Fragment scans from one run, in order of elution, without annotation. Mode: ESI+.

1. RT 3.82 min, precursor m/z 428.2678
peak 120.1006 5
peak 169.1509 18
peak 171.1324 16
peak 181.1207 5
peak 184.1491 6
peak 185.1441 4
peak 197.1440 33
peak 198.1467 5
peak 199.1240 26
peak 202.1220 6
peak 234.1732 4
peak 236.1528 5
peak 263.1513 36
peak 264.1546 5
peak 280.1788 16
peak 284.6942 9
peak 285.1941 5
peak 296.2076 28
peak 297.2131 6
peak 298.1866 100
peak 299.1906 12
peak 360.2012 5
peak 369.2574 12
peak 370.2582 5
peak 379.2405 6
peak 395.2680 4
peak 397.2501 39
peak 398.2526 9

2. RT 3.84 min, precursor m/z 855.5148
peak 169.1501 4
peak 197.1442 7
peak 199.1284 5
peak 263.1505 20
peak 264.1545 3
peak 280.1790 4
peak 296.2078 9
peak 298.1882 22
peak 299.1902 4
peak 360.1998 100
peak 361.2030 18
peak 362.2047 3
peak 369.2590 6
peak 379.2416 4
peak 395.2705 4
peak 397.2498 38
peak 398.2527 7
peak 459.2643 5
peak 468.3215 6
peak 478.3049 6
peak 496.3173 22
peak 497.3181 5

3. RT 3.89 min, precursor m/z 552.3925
peak 183.1657 21
peak 184.1696 2
peak 211.1593 51
peak 212.1618 7
peak 229.1689 100
peak 230.1708 12
peak 306.2270 6
peak 324.2360 8
peak 342.2459 3
peak 421.2846 2

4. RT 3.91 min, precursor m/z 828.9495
peak 115.1088 5
peak 147.0966 4
peak 181.1133 4
peak 195.1269 4
peak 198.1391 5
peak 209.1074 9
peak 226.1331 27
peak 244.1429 40
peak 245.1449 5
peak 296.1696 5
peak 323.1843 8
peak 341.1904 100
peak 342.1936 18
peak 367.2404 4
peak 395.2355 10
peak 406.2146 9
peak 408.2621 4
peak 434.2081 22
peak 435.2115 5
peak 436.2575 6
peak 488.2525 4
peak 526.2706 13
peak 527.2755 4
peak 531.2589 7
peak 644.3406 4
peak 645.3439 6
peak 673.3394 11
peak 674.3405 5

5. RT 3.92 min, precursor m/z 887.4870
peak 120.1019 8
peak 136.0938 10
peak 155.0996 16
peak 183.1659 14
peak 211.1586 12
peak 217.1474 7
peak 233.1415 12
peak 240.1832 9
peak 245.1404 9
peak 252.1503 16
peak 261.1364 18
peak 263.1512 8
peak 326.2132 6
peak 337.2319 72
peak 338.2351 14
peak 365.2242 94
peak 366.2296 17
peak 383.2377 10
peak 390.1863 6
peak 408.1991 11
peak 480.2856 100
peak 481.2881 17
peak 484.2948 6
peak 505.2502 7
peak 512.2866 10
peak 627.3498 14
peak 628.3469 6
peak 772.4111 12

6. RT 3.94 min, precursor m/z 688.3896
peak 116.0929 14
peak 127.1094 8
peak 155.0995 16
peak 169.1500 100
peak 170.1532 11
peak 197.1427 21
peak 217.1473 9
peak 226.1662 5
peak 229.1646 6
peak 241.0953 9
peak 245.1406 5
peak 254.1614 9
peak 255.1101 10
peak 263.1479 7
peak 274.1663 6
peak 302.1633 7
peak 338.1435 81
peak 339.1482 15
peak 385.2211 8
peak 391.2086 5
peak 393.2285 9
peak 409.2151 54
peak 410.2309 13
peak 413.2356 6
peak 437.2086 48
peak 438.2178 11
peak 573.3204 7
peak 683.4032 6

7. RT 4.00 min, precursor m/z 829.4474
peak 115.1086 5
peak 147.0956 4
peak 181.1126 4
peak 195.1284 4
peak 198.1378 4
peak 209.1064 9
peak 226.1330 22
peak 244.1416 33
peak 245.1432 7
peak 263.1514 5
peak 296.1712 5
peak 323.1826 9
peak 341.1901 100
peak 342.1923 17
peak 367.2403 4
peak 377.2222 3
peak 395.2338 9
peak 406.2156 8
peak 408.2661 4
peak 434.2081 20
peak 435.2105 5
peak 436.2582 4
peak 488.2483 4
peak 526.2696 8
peak 531.2573 7
peak 645.3423 6
peak 673.3378 9
peak 674.3409 3

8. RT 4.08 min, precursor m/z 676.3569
peak 104.0755 7
peak 120.1028 9
peak 129.1215 6
peak 166.1020 6
peak 169.1507 8
peak 181.1147 5
peak 197.1464 7
peak 199.1241 6
peak 201.1191 7
peak 209.1084 6
peak 217.1462 18
peak 218.1515 4
peak 226.1687 21
peak 227.1258 6
peak 229.1171 12
peak 245.1386 10
peak 263.1510 100
peak 264.1514 22
peak 298.1840 6
peak 326.1815 13
peak 360.1998 6
peak 371.2124 6
peak 376.1770 13
peak 377.1805 5
peak 389.2248 10
peak 585.3414 4
peak 588.2992 5
peak 633.3427 4

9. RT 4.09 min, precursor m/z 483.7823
peak 140.0893 18
peak 169.1507 94
peak 170.1531 11
peak 184.1550 9
peak 195.1229 8
peak 197.1436 97
peak 198.1456 10
peak 263.1510 100
peak 264.1534 21
peak 266.1241 10
peak 268.2140 12
peak 292.1401 22
peak 294.1908 12
peak 296.2073 95
peak 297.2116 12
peak 310.1505 34
peak 311.1532 7
peak 337.1970 8
peak 360.1972 49
peak 361.2020 15
peak 367.2771 13
peak 381.2220 31
peak 382.2223 9
peak 393.2554 19
peak 395.2711 39
peak 396.2747 12
peak 409.2145 36
peak 410.2136 8

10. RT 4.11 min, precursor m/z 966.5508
peak 169.1501 5
peak 263.1507 18
peak 264.1538 2
peak 310.1498 5
peak 360.2003 100
peak 361.2020 16
peak 381.2199 8
peak 409.2139 17
peak 410.2149 4
peak 480.2856 5
peak 508.2788 17
peak 509.2826 4
peak 607.3460 2

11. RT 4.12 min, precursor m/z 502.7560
peak 120.1016 41
peak 251.1259 15
peak 263.1502 15
peak 287.1508 38
peak 300.1749 17
peak 309.1670 18
peak 323.1797 36
peak 323.6813 16
peak 335.6766 21
peak 349.6722 23
peak 350.1750 13
peak 358.6781 44
peak 359.1725 28
peak 371.6883 20
peak 372.1854 13
peak 380.6893 38
peak 381.1952 13
peak 384.2021 16
peak 396.7078 17
peak 407.2017 100
peak 407.7014 43
peak 408.2035 21
peak 420.2060 41
peak 429.2154 84
peak 429.7138 45
peak 474.2055 20
peak 480.7334 21
peak 502.7496 15

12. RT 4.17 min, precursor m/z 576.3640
peak 127.1066 10
peak 155.0998 22
peak 183.1657 31
peak 211.1596 24
peak 217.1447 10
peak 231.1849 39
peak 254.1666 12
peak 283.1772 10
peak 313.7019 18
peak 314.2037 9
peak 327.6989 14
peak 331.2064 18
peak 331.7018 8
peak 342.2135 42
peak 342.7148 14
peak 356.2082 30
peak 356.7142 10
peak 376.2323 12
peak 390.7375 100
peak 391.2381 37
peak 391.7425 14
peak 404.7321 99
peak 405.2365 51
peak 405.7393 10
peak 410.2535 25
peak 447.2786 10
peak 467.2742 11
peak 564.3364 9

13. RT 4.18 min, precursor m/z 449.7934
peak 112.1098 7
peak 140.1011 8
peak 142.1164 13
peak 157.1237 13
peak 169.1251 25
peak 183.1674 13
peak 197.1182 18
peak 214.1451 31
peak 217.1474 12
peak 231.1854 13
peak 235.1287 8
peak 294.1654 6
peak 311.1923 11
peak 413.2325 36
peak 414.2400 10
peak 430.2611 100
peak 431.2618 25
peak 432.2640 6
peak 441.2269 9
peak 442.2382 8

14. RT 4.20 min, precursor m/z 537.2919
peak 115.1070 7
peak 120.1020 23
peak 129.1223 47
peak 136.0963 19
peak 169.1508 26
peak 195.1274 12
peak 197.1443 14
peak 213.1392 10
peak 215.1339 12
peak 217.1468 37
peak 226.1674 49
peak 227.1654 9
peak 240.1458 23
peak 241.1382 9
peak 245.1404 29
peak 258.1559 13
peak 261.1270 7
peak 263.1504 100
peak 264.1545 17
peak 306.2287 15
peak 326.1811 18
peak 337.1953 7
peak 355.2043 7
peak 371.1931 16
peak 376.1802 7
peak 389.1999 18
peak 486.2474 8
peak 502.2618 6

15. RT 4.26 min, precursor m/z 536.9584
peak 104.0736 9
peak 120.1016 12
peak 129.1227 43
peak 136.0936 15
peak 169.1494 22
peak 181.1243 9
peak 195.1283 9
peak 197.1434 19
peak 209.1074 16
peak 213.1376 13
peak 215.1342 12
peak 217.1475 26
peak 226.1675 31
peak 227.1705 10
peak 233.1326 10
peak 240.1472 28
peak 241.1378 7
peak 245.1410 24
peak 258.1543 11
peak 263.1502 100
peak 264.1548 18
peak 274.1642 9
peak 326.1780 16
peak 355.2064 8
peak 371.1967 14
peak 372.1747 10
peak 389.2040 16
peak 486.2444 7

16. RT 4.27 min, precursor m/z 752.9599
peak 183.1645 4
peak 195.1286 3
peak 197.1460 3
peak 211.1583 6
peak 263.1505 54
peak 264.1542 8
peak 296.2058 2
peak 308.2071 5
peak 360.1982 100
peak 361.2016 22
peak 362.2025 3
peak 391.2422 2
peak 409.2490 4
peak 424.7545 2
peak 537.3059 2
peak 638.3501 4
peak 751.4363 3

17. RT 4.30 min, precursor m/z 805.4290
peak 129.1230 7
peak 136.0948 5
peak 166.1005 8
peak 169.1481 8
peak 197.1430 4
peak 209.1075 7
peak 215.1347 5
peak 217.1471 7
peak 226.1679 16
peak 240.1456 13
peak 245.1400 5
peak 258.1584 6
peak 263.1501 100
peak 264.1506 21
peak 326.1802 11
peak 360.1986 34
peak 361.2045 6
peak 371.1901 6
peak 374.1778 7
peak 389.1988 16
peak 390.2000 5
peak 392.1884 5
peak 486.2444 3
peak 489.2363 4
peak 588.3086 3
peak 589.3053 5
peak 633.3269 8
peak 634.3220 4

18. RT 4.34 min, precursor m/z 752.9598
peak 183.1640 3
peak 195.1293 2
peak 211.1575 4
peak 263.1494 47
peak 264.1529 7
peak 308.2046 4
peak 360.1991 100
peak 361.2008 18
peak 362.2040 3
peak 409.2486 4
peak 638.3488 4
peak 751.4368 2

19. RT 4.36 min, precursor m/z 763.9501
peak 98.0842 3
peak 126.0749 3
peak 169.1479 3
peak 183.1660 14
peak 195.1303 3
peak 211.1584 22
peak 212.1540 3
peak 263.1505 48
peak 264.1522 8
peak 308.2072 6
peak 360.1968 100
peak 361.2014 25
peak 362.2066 4
peak 382.1829 6
peak 383.1822 3
peak 409.2489 4
peak 459.2595 2
peak 478.2687 2
peak 478.7623 2
peak 522.3264 2
peak 527.7977 3
peak 528.3088 2
peak 638.3509 4
peak 658.8680 3
peak 659.3735 4
peak 707.3951 16
peak 707.8987 15
peak 708.3995 7

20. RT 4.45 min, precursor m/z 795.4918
peak 169.1492 28
peak 181.1132 24
peak 183.1652 49
peak 197.1440 26
peak 199.1230 43
peak 209.1058 53
peak 211.1577 71
peak 212.1577 15
peak 227.1165 32
peak 231.1839 100
peak 280.1761 97
peak 281.1794 15
peak 308.1688 41
peak 310.2199 17
peak 324.2345 37
peak 326.1808 48
peak 393.2527 42
peak 398.7481 14
peak 411.2627 19
peak 421.2478 27
peak 439.2591 30
peak 441.3097 42
peak 444.2671 14
peak 478.2706 21
peak 496.2788 21
peak 552.3201 20
peak 552.8267 14
peak 680.3942 14

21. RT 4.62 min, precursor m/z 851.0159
peak 169.1507 69
peak 170.1542 8
peak 183.1656 29
peak 197.1438 16
peak 211.1587 35
peak 231.1839 55
peak 232.1868 7
peak 310.2198 7
peak 324.2365 17
peak 338.1431 64
peak 339.1458 10
peak 367.2413 7
peak 409.2135 63
peak 410.2212 12
peak 437.2075 100
peak 438.2094 22
peak 441.3111 27
peak 442.3138 7
peak 461.2728 10
peak 496.8091 6
peak 510.8078 8
peak 517.8131 9
peak 550.2889 25
peak 551.2896 8
peak 607.3091 10
peak 615.8727 7
peak 683.3967 7
peak 711.3949 7

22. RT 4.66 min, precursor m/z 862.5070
peak 169.1508 94
peak 183.1655 27
peak 197.1441 32
peak 211.1585 41
peak 231.1836 72
peak 324.2363 17
peak 338.1440 77
peak 409.2133 67
peak 424.2159 18
peak 437.2066 100
peak 438.2099 25
peak 441.3129 26
peak 500.2907 46
peak 550.2892 29
peak 595.3279 18
peak 635.8234 19
peak 649.8164 47
peak 650.3199 37
peak 651.8700 26
peak 652.3646 20
peak 740.8887 28
peak 741.3929 28
peak 741.9305 21
peak 742.4404 22
peak 754.8878 42
peak 755.3877 35
peak 812.4544 18
peak 812.9564 18

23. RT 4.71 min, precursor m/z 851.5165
peak 169.1492 45
peak 170.1517 5
peak 183.1651 21
peak 197.1430 12
peak 211.1576 28
peak 231.1819 48
peak 232.1886 9
peak 310.2235 8
peak 324.2321 17
peak 338.1431 52
peak 339.1446 12
peak 367.2424 6
peak 404.7298 5
peak 409.2109 68
peak 410.2183 11
peak 437.2048 100
peak 438.2047 26
peak 441.3092 30
peak 442.3128 8
peak 461.2716 8
peak 510.8065 6
peak 517.8078 8
peak 550.2850 24
peak 551.2903 9
peak 607.3073 7
peak 615.8693 7
peak 630.8439 7
peak 711.3931 6

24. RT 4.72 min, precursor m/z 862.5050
peak 169.1497 100
peak 170.1487 15
peak 183.1651 37
peak 197.1388 14
peak 211.1589 42
peak 231.1812 42
peak 324.2345 19
peak 338.1412 56
peak 409.2116 49
peak 410.2115 11
peak 437.2065 80
peak 438.2065 27
peak 441.3059 38
peak 442.3141 13
peak 449.2406 28
peak 463.2899 12
peak 499.2911 11
peak 500.2928 17
peak 550.2939 21
peak 551.2900 12
peak 631.3443 14
peak 649.8026 13
peak 740.8798 13
peak 741.9359 20
peak 755.3939 13
peak 812.4431 13
peak 812.9531 16
peak 813.4687 11

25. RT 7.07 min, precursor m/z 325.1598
peak 152.0789 16
peak 165.0887 17
peak 166.0944 10
peak 167.1021 88
peak 168.1020 11
peak 176.0788 8
peak 177.0862 28
peak 178.0936 75
peak 179.1003 37
peak 180.1080 5
peak 194.0876 22
peak 195.0948 100
peak 196.0990 19
peak 205.0828 73
peak 206.0859 13
peak 223.0886 92
peak 224.0935 11
peak 233.0743 34
peak 234.0788 10
peak 251.1083 4

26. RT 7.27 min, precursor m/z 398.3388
peak 98.0822 6
peak 110.0846 2
peak 127.0597 2
peak 128.0900 3
peak 138.1484 13
peak 156.0828 5
peak 166.1410 6
peak 184.1483 31
peak 185.1529 4
peak 212.1427 7
peak 230.1514 4
peak 284.2670 2
peak 352.3282 100
peak 353.3300 24
peak 354.3331 4

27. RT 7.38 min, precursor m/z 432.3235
peak 119.1013 3
peak 120.1047 4
peak 172.1280 13
peak 200.1243 12
peak 218.1322 45
peak 219.1353 9
peak 246.1271 11
peak 264.1309 6
peak 386.3102 100
peak 387.3148 34
peak 388.3158 3
peak 432.3178 11

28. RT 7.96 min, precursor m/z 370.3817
peak 100.1335 39
peak 142.1776 100
peak 202.1955 47
peak 203.1978 5

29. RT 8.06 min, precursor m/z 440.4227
peak 102.1123 5
peak 283.2736 59
peak 284.2771 16
peak 300.2988 10
peak 301.3015 3
peak 340.3282 100
peak 341.3327 18

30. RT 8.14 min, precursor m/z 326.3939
peak 186.2375 100
peak 187.2405 16

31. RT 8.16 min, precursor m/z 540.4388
peak 102.1154 6
peak 283.2737 25
peak 284.2758 7
peak 300.2999 3
peak 340.3285 100
peak 341.3302 21
peak 342.3361 2
peak 366.3463 4

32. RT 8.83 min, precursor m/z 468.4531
peak 102.1133 6
peak 311.3028 65
peak 312.3073 13
peak 328.3282 13
peak 329.3305 4
peak 368.3575 100
peak 369.3613 31
peak 370.3607 3

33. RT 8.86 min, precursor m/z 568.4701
peak 102.1122 7
peak 123.1377 5
peak 311.3026 39
peak 312.3076 7
peak 328.3262 4
peak 368.3569 100
peak 369.3600 26
peak 370.3677 5
peak 394.3717 4

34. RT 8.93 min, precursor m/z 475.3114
peak 251.0588 94
peak 252.0632 16
peak 307.1188 100
peak 308.1220 17
peak 309.1256 2
peak 363.1785 73
peak 364.1830 18
peak 365.1839 3

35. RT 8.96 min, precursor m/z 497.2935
peak 385.1535 14
peak 441.2188 100
peak 442.2130 13

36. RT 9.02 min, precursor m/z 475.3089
peak 251.0587 100
peak 252.0624 12
peak 307.1184 95
peak 308.1234 19
peak 363.1773 69
peak 364.1809 19
peak 365.1838 3
peak 419.2348 2

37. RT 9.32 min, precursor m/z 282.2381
peak 106.0863 5
peak 134.1165 100
peak 135.1211 5
peak 210.1418 18
peak 211.1469 23
peak 212.1525 4

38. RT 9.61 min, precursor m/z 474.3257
peak 174.0453 2
peak 250.0740 28
peak 251.0695 5
peak 306.1341 59
peak 307.1354 12
peak 362.1945 100
peak 363.1938 24
peak 364.1964 3
peak 418.2517 9
peak 419.2524 2

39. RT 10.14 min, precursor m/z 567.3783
peak 157.1191 24
peak 219.1868 21
peak 236.1305 3
peak 249.1387 4
peak 251.1551 17
peak 282.2910 3
peak 307.2146 27
peak 308.2216 4
peak 310.3197 4
peak 363.2741 100
peak 364.2787 16
peak 513.3738 6
peak 567.3725 15

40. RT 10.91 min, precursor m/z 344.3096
peak 328.2709 100
peak 329.2798 45

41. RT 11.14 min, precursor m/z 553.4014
peak 364.1805 2
peak 369.2134 3
peak 441.2160 24
peak 442.2177 8
peak 497.2799 100
peak 498.2828 28
peak 499.2817 5
peak 550.6269 3

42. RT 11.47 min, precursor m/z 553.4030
peak 263.2079 5
peak 312.1828 3
peak 313.1890 100
peak 314.1918 18
peak 315.1877 7
peak 550.6273 4
peak 551.6299 3

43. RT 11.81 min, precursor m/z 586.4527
peak 306.1361 8
peak 362.1971 14
peak 363.1980 4
peak 418.2533 35
peak 419.2594 10
peak 474.3155 100
peak 475.3169 29
peak 476.3183 6
peak 530.3779 31
peak 531.3776 16

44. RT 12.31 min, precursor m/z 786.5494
peak 122.1170 2
peak 123.1115 15
peak 124.1079 100
peak 125.1085 12
peak 383.1453 4
peak 439.2076 10
peak 440.2110 5
peak 495.2693 27
peak 496.2703 10
peak 497.2742 2
peak 551.3304 28
peak 552.3304 9
peak 607.3913 28
peak 608.3964 10
peak 663.4554 7
peak 664.4634 3

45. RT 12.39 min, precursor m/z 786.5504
peak 123.1117 12
peak 124.1076 100
peak 125.1057 9
peak 383.1432 5
peak 439.2089 9
peak 495.2693 26
peak 496.2743 7
peak 551.3243 31
peak 552.3341 9
peak 607.3939 19
peak 608.3875 6
peak 663.4512 9

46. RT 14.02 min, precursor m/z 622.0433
peak 126.0149 1
peak 245.9552 2
peak 269.9504 2
peak 274.9506 1
peak 287.9652 1
peak 289.9607 2
peak 290.9427 2
peak 291.9539 1
peak 311.9681 1
peak 329.9790 1
peak 331.9693 3
peak 349.9777 1
peak 351.9717 2
peak 352.9573 1
peak 353.9680 1
peak 373.9775 1
peak 393.9841 5
peak 413.9892 3
peak 415.9854 3
peak 456.0012 4
peak 457.9974 1
peak 476.0044 4
peak 478.0015 8
peak 478.9988 1
peak 540.0195 16
peak 541.0207 3
peak 558.0281 5
peak 622.0435 100

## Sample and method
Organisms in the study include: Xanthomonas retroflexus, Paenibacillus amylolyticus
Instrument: microTOF LC
Study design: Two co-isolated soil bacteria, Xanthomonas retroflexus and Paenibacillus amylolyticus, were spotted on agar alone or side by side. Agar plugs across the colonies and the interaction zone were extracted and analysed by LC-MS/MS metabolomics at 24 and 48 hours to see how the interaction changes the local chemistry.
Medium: 50% tryptic soy agar
Extract: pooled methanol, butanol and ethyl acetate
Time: 24 h
Data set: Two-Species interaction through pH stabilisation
